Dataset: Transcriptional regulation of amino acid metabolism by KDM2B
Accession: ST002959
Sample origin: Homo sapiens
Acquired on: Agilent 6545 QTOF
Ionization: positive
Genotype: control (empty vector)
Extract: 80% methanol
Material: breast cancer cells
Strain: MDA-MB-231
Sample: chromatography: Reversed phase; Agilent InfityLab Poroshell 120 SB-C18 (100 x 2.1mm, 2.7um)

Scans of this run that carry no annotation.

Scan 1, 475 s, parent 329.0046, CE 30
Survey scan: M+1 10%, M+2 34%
strong (>30%): 98.984
medium (5-30%): 174.992 72.082 171.149
weak (<5%): 176.990 89.060 74.097 58.066 125.059 165.093 265.149 314.147 294.138 86.097 53.947

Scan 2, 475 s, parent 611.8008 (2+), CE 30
strong (>30%): 136.076 311.123 148.062
medium (5-30%): 86.097 313.151 143.082 130.051 102.055 129.102 671.336 643.339 1044.720 904.263 347.903 453.617 458.671 185.011 97.728

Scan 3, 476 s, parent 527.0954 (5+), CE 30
strong (>30%): 657.319 658.328 622.354 795.459 621.355
medium (5-30%): 399.235 597.585 795.953 621.693 759.930 629.334 696.400 731.919 760.447 695.895 731.412 530.974 615.694 796.464 827.441 549.306 597.336

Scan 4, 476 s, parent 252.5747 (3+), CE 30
strong (>30%): 58.066 140.144 98.985
medium (5-30%): 308.792 365.314 477.442 57.071 141.147 197.117 72.387 391.327 500.052
weak (<5%): 194.714 217.088 120.615 56.524 114.941 71.325 83.157 75.695

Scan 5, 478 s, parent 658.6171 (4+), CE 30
strong (>30%): 658.616 795.459 795.953 759.942 695.894 796.459 931.530 696.397 654.372 932.044
medium (5-30%): 760.444 914.446 654.612 827.441 626.851 731.409 626.599 528.279 654.861 760.939 629.334 787.438

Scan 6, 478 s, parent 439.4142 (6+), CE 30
strong (>30%): 399.233 528.277 657.318 270.190 696.400 795.463 242.198 695.895 371.239 466.273 500.285 466.522 795.953 530.638 687.373 658.330 760.447 672.889 522.546
medium (5-30%): 466.770 197.128 731.412

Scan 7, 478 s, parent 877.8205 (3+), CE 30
strong (>30%): 877.828 872.476 835.467 872.157 835.788 872.817
medium (5-30%): 835.122 836.131 873.155 829.793 830.114 735.727 829.454 824.110 866.808 879.483 867.147 1182.135 873.478 1094.571
weak (<5%): 823.774 866.469

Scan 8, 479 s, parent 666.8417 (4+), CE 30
strong (>30%): 316.115 227.066 387.152 288.118
medium (5-30%): 1090.561 187.072 245.076 217.082 215.102 189.088 982.532 1033.062 982.036 258.110 1090.087 286.106 939.018 1091.070 1017.058 909.492 938.529 199.071

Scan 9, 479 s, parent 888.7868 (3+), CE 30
strong (>30%): 316.115 387.152 227.066
medium (5-30%): 288.117 245.076 317.120 1090.561 1017.061 1090.089 1016.539 1139.598 1091.077 1140.111 388.151 1017.552 502.177 1546.864 967.004 967.511 603.331 1033.060 187.072

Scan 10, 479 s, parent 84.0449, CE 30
strong (>30%): 84.045
medium (5-30%): 56.051
weak (<5%): 55.055 71.953 56.966

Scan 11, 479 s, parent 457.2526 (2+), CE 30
strong (>30%): 86.097 70.066 185.164 213.159
medium (5-30%): 148.061 242.152 171.113 356.193 72.082 243.109 346.161 249.110 102.055 130.051 84.045 199.109 74.061 328.149 267.146 438.231 101.072
weak (<5%): 186.169

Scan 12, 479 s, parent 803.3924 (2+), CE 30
strong (>30%): 129.103 1251.548 1077.496 1252.553
medium (5-30%): 337.225 355.235 1078.500 1364.616 1164.522 242.152 1253.548 1365.646 1165.543
weak (<5%): 130.106 171.113 311.174 520.254 750.346 1079.514 240.134 980.431 197.164

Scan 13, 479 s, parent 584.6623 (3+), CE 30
strong (>30%): 129.103 150.058
medium (5-30%): 1348.748 173.092 136.061 988.163 178.756 139.496 216.494

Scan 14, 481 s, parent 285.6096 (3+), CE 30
strong (>30%): 140.144
medium (5-30%): 464.417 165.090 251.128 269.137 603.562 576.543 302.282 141.146 465.425 604.560
weak (<5%): 577.543 302.783 358.342 223.133 70.231 233.117 490.436 84.082 205.123 123.082 97.102

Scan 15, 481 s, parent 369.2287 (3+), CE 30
strong (>30%): 86.097 156.078 129.102
medium (5-30%): 110.072 173.128 465.282 255.147 229.141 257.784 714.037 211.145 1034.798 533.046 717.688 84.081 123.687 140.481

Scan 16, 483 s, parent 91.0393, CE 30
strong (>30%): 72.082
medium (5-30%): 59.031 77.042 73.047 70.066 65.039
weak (<5%): 76.045 50.064

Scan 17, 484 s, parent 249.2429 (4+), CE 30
strong (>30%): 140.144
medium (5-30%): 464.421 69.994 358.845 358.342 576.544 161.096 302.284 465.425 204.140 141.147 213.111 603.546 214.115
weak (<5%): 220.905 157.087 84.081 490.436 169.087 97.727 231.121 190.513

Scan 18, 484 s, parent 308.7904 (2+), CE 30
strong (>30%): 140.144 58.066 365.314 57.071 70.092
medium (5-30%): 504.452 477.442 76.022 162.022 236.878 179.047 72.082 308.788 254.888 141.147 478.443 252.733 103.439 249.479 341.320 563.153 214.154

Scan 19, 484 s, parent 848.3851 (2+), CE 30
strong (>30%): 716.338 944.441 1116.495 1301.590 829.430 1273.585 279.099 262.072 1302.562 1372.656
medium (5-30%): 945.461 136.076 1117.486 1173.504 717.342 296.123 1373.655 186.088 1001.468 1274.575 237.085 217.136

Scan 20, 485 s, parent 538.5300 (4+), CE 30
strong (>30%): 585.249
medium (5-30%): 586.250 240.134 993.636 260.199 718.454 1331.670 244.129 215.138 226.118 344.124 201.087 586.681 560.236 335.341 481.475 242.947 190.563 188.465

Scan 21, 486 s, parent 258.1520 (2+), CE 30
strong (>30%): 120.081
medium (5-30%): 237.134 269.161 110.072 166.061 113.060 86.097 368.225 220.107 209.140 121.085 167.035 111.044 193.124
weak (<5%): 238.138 101.060 71.471 103.055 139.040 251.151 135.082 123.080

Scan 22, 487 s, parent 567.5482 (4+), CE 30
strong (>30%): 216.135 185.128 157.134 335.195 2075.518 219.150
medium (5-30%): 825.166 346.987 614.175 286.786 307.347 733.857 216.446 184.153 165.103

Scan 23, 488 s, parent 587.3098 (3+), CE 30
strong (>30%): 1017.592 889.488 518.313 760.427 290.099 129.102 824.447 736.903 890.470 823.954 1116.641 1117.633 614.840 647.351 737.415 1018.574 780.423
medium (5-30%): 272.088 622.856 500.232 402.378 184.257

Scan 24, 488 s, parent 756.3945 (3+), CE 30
strong (>30%): 185.128 216.136 157.134 284.197 276.134
medium (5-30%): 165.103 219.150 239.152 248.162 171.113 1346.683 240.134 1580.769 737.396 1161.553 317.184 257.161 448.285 375.205 2213.216 247.145 186.131

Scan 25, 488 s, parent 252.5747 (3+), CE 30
strong (>30%): 58.066 140.144 98.984
medium (5-30%): 308.793 365.314 197.117 57.071 477.442 309.293 71.812 542.844 408.025 330.815 203.692 71.086 117.922 55.443

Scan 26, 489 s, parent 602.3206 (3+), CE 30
strong (>30%): 129.103 315.168
medium (5-30%): 520.240 226.157 240.134 443.260 277.120 249.125 298.140 685.395 503.217 376.186 276.173 1060.558 288.201 231.151 572.300 130.106 373.228 643.370 444.262 521.246

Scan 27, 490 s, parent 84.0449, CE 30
strong (>30%): 84.045
medium (5-30%): 56.051 55.055
weak (<5%): 71.953

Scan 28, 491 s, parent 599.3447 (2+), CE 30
strong (>30%): 129.102 84.082 240.133
medium (5-30%): 209.091 260.199 226.118 239.152 86.097 339.200 243.145 371.232 372.191 101.072 370.243 810.442 184.107 257.160 388.253 183.149 467.304 354.177 198.123

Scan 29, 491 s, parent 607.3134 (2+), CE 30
strong (>30%): 136.076 120.081
medium (5-30%): 84.081 885.476 87.056 166.087 129.102 329.150 542.328 137.080 216.099 250.120 119.049 443.269 264.104 681.076 91.055 164.057 805.256
weak (<5%): 333.930 199.777 117.458

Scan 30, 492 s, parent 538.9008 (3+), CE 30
strong (>30%): 136.076 148.060 510.211
medium (5-30%): 130.050 129.102 159.091 589.263 510.719 215.102 311.122 119.049 805.342 184.115 1455.460 701.271 971.094 514.174 496.214 657.642 323.895 460.680 589.766

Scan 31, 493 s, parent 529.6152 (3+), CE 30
strong (>30%): 120.081 129.103 277.120
medium (5-30%): 223.107 217.097 159.091 200.139 110.072 166.087 949.448 207.112 203.104 619.332 346.137 848.397 493.333 537.284 189.087 1495.338 825.256 609.296 740.425

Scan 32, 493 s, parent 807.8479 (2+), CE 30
strong (>30%): 136.076 510.215 129.103 159.091
medium (5-30%): 311.121 130.065 589.766 1019.438 510.719 589.263 514.174 1090.496 215.102 805.342 187.108 148.060 403.168 603.251 799.328 511.223 904.392 292.163

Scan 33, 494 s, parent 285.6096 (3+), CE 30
strong (>30%): 140.144 464.419
medium (5-30%): 165.091 603.564 576.544 302.279 141.147 269.137 251.128 465.425 70.678
weak (<5%): 84.081 302.783 245.722 490.436 83.087 358.342 249.367 76.225 457.360 404.677 205.123

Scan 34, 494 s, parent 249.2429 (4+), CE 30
strong (>30%): 140.144
medium (5-30%): 358.342 464.416 576.545 302.281 161.096 141.147 603.560 70.514 358.845 465.425 204.140 490.436 577.543
weak (<5%): 602.563 84.082 245.722 83.086 214.115 359.342 302.783 371.857

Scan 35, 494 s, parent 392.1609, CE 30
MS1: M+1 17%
strong (>30%): 392.165 374.153
medium (5-30%): 149.023 375.157 263.047
weak (<5%): 71.086 57.071 150.027 169.087 85.104 109.066 324.670 137.060 84.081 90.116 135.080

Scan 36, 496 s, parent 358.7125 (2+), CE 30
strong (>30%): 187.108
medium (5-30%): 86.097 147.112 72.082 260.195 243.136 502.321 70.283 129.102 140.144 127.087 169.097 116.071 215.138 88.040 130.087 484.313 84.082 58.066 142.087 373.283 188.112

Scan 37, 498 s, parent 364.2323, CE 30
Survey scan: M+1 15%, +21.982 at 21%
strong (>30%): 152.057 169.087 97.065 115.076 109.066 195.137 72.082 101.060 89.083 259.195
medium (5-30%): 160.149

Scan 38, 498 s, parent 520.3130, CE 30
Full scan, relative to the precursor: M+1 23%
strong (>30%): 115.056 159.083
medium (5-30%): 203.109 114.060 133.067 89.060 158.086
weak (<5%): 73.066 86.097 71.050 202.113 87.045 117.092 103.057 110.072 422.106 146.025 160.085 121.877 371.239 156.938

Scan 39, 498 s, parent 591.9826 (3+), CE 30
strong (>30%): 136.061
medium (5-30%): 129.102 532.323 560.916 1031.586 1130.645 903.490 416.867 621.854 686.400 1131.655 743.915 621.340 1032.592 1755.175 242.151 831.452 830.952 201.087 565.837 744.416 475.893

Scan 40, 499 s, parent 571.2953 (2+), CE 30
strong (>30%): 201.122 229.118 743.363 628.335 442.279 300.157
medium (5-30%): 842.436 913.473 143.119 744.367 425.251 914.470 629.356 86.097 171.113 202.127 443.278 843.427 175.120 230.121
weak (<5%): 183.149 301.156

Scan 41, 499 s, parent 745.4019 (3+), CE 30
strong (>30%): 200.104 201.087 778.374 183.150 865.421 218.114 211.145 803.438 524.284 416.213
medium (5-30%): 910.510 803.957 753.906 847.413 611.815 909.989 804.454 667.329 779.390 433.211 794.931 171.113

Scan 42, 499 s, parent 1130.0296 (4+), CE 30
strong (>30%): 316.115 387.152
medium (5-30%): 388.153 317.120 486.219 373.132 1502.769 1251.967 1339.308 1503.211 1315.639 1029.420 702.294 1248.654 967.002 1538.307 1315.005 1224.284 1420.755 3603.862 1552.249 437.180

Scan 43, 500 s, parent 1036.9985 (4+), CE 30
strong (>30%): 316.115 387.152
medium (5-30%): 288.117 317.120 388.151 486.218 657.301 1209.588 1176.910 640.270 1153.559
weak (<5%): 1171.567 1115.544 1552.307 1148.226 1017.034 1214.912 1153.225 1445.713 1242.608 1502.714 1215.274

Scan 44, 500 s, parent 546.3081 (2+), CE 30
strong (>30%): 86.097 157.133
medium (5-30%): 185.128 129.102 204.134 315.131 136.075 478.194 794.404 278.111 244.092 407.159 249.161 631.348 907.484 428.219 591.280 461.167 317.215 388.254
weak (<5%): 84.081 87.100

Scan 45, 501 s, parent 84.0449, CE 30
strong (>30%): 84.045
medium (5-30%): 56.051 55.055
weak (<5%): 71.953

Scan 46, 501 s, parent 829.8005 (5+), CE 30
strong (>30%): 316.115 387.153
medium (5-30%): 288.118 317.115 388.152 1147.895 1177.599 1052.545 1034.861 1035.177 1109.211 1058.203 1153.262 1186.619 1057.877 1059.870 486.219 1096.876 873.185 1115.227 1152.891 1076.559

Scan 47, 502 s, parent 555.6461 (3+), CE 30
strong (>30%): 555.649 136.077 495.952 501.295 606.354 495.617 501.625 489.284 538.823 501.956
medium (5-30%): 620.357 620.856 419.584 599.349 721.919 676.897 434.265 1015.130 621.722 1282.993 165.054 299.714

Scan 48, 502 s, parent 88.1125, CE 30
strong (>30%): 70.066
medium (5-30%): 72.999
weak (<5%): 56.051 69.071 71.069 72.045 60.082

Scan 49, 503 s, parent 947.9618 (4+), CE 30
strong (>30%): 316.115 387.152
medium (5-30%): 288.117 1272.544 317.119 301.150 1014.453 1371.622 1372.593 943.420 1273.537 814.387 388.151 1102.205 1143.513 1102.538 1096.531 1135.230 1135.561 700.329 1016.558 1336.708

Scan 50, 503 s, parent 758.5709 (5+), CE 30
strong (>30%): 316.115 387.152
medium (5-30%): 288.117 301.151 317.119 1035.520 1035.210 1091.217 814.390 1058.858 797.360 1001.826 943.428 1058.203 388.152 1019.839 284.124 700.339 286.106 1017.034 1102.549 1091.555

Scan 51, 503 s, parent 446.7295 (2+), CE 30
strong (>30%): 86.097 591.251
medium (5-30%): 704.330 592.259 189.124 338.674 70.184
weak (<5%): 87.100 72.082 271.061 705.340 519.265 129.104 71.086 84.081 330.160 322.007 420.728 190.127 85.102 324.282 103.798

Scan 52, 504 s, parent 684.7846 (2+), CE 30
strong (>30%): 159.092 247.104 133.061 136.076 244.107 230.078 279.100 130.065
medium (5-30%): 213.053 216.113 186.087 104.053 317.131 246.091 229.095 132.081 284.101 595.223 212.068 251.102 399.129 301.131

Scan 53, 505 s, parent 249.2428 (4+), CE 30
strong (>30%): 140.144
medium (5-30%): 464.418 576.547 358.342 141.147 358.845 302.280 603.546 161.096 465.425 490.436 577.543
weak (<5%): 267.047 602.563 302.783 84.082 204.140 71.663 169.087 285.611 359.348 864.032

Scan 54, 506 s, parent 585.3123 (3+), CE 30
strong (>30%): 177.086 228.098 129.102 589.834 176.107 1178.674 1150.667 221.129 590.350 189.087 1518.585 706.318 239.630 723.725 258.543 136.061 564.575

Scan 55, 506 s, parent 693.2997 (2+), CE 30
strong (>30%): 159.092 247.105 244.107 230.078 133.061 393.179 136.075 130.065
medium (5-30%): 216.114 279.095 213.052 186.088 284.102 132.082 416.157 187.086 301.131 214.118 104.053 188.068 129.102 432.152

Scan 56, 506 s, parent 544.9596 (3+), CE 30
strong (>30%): 624.346 624.849 588.830 638.337 602.828 589.328 132.102 737.889 737.393 638.843
medium (5-30%): 603.333 227.102 521.291 512.784 199.109 625.355 521.788 507.299 136.076 425.249 157.134 751.399

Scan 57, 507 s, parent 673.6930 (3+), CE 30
strong (>30%): 359.154 200.104 186.124 183.077 213.088 262.106 1005.567 147.075 769.416 1104.635
medium (5-30%): 906.485 166.048 599.321 670.364 907.495 1006.565 185.092 671.353 453.745 1462.808 336.205 1325.745

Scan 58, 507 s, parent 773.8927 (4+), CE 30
strong (>30%): 667.342 667.017 667.683
medium (5-30%): 668.010 883.455 849.452 1000.024 883.131 612.317 1094.537 916.823 800.423 882.783 992.004 668.343 849.781 757.710 991.501 530.244 800.766 917.139 618.325

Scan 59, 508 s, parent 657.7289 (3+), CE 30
strong (>30%): 807.489 807.989 812.496 713.458 813.001 330.202 799.475 199.109 713.962
medium (5-30%): 808.496 171.113 799.993 821.491 785.493 800.487 226.118 761.961 813.489 785.994 678.420 233.150 677.917

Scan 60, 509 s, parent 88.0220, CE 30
strong (>30%): 70.066
medium (5-30%): 69.071 72.999
weak (<5%): 56.051 68.050
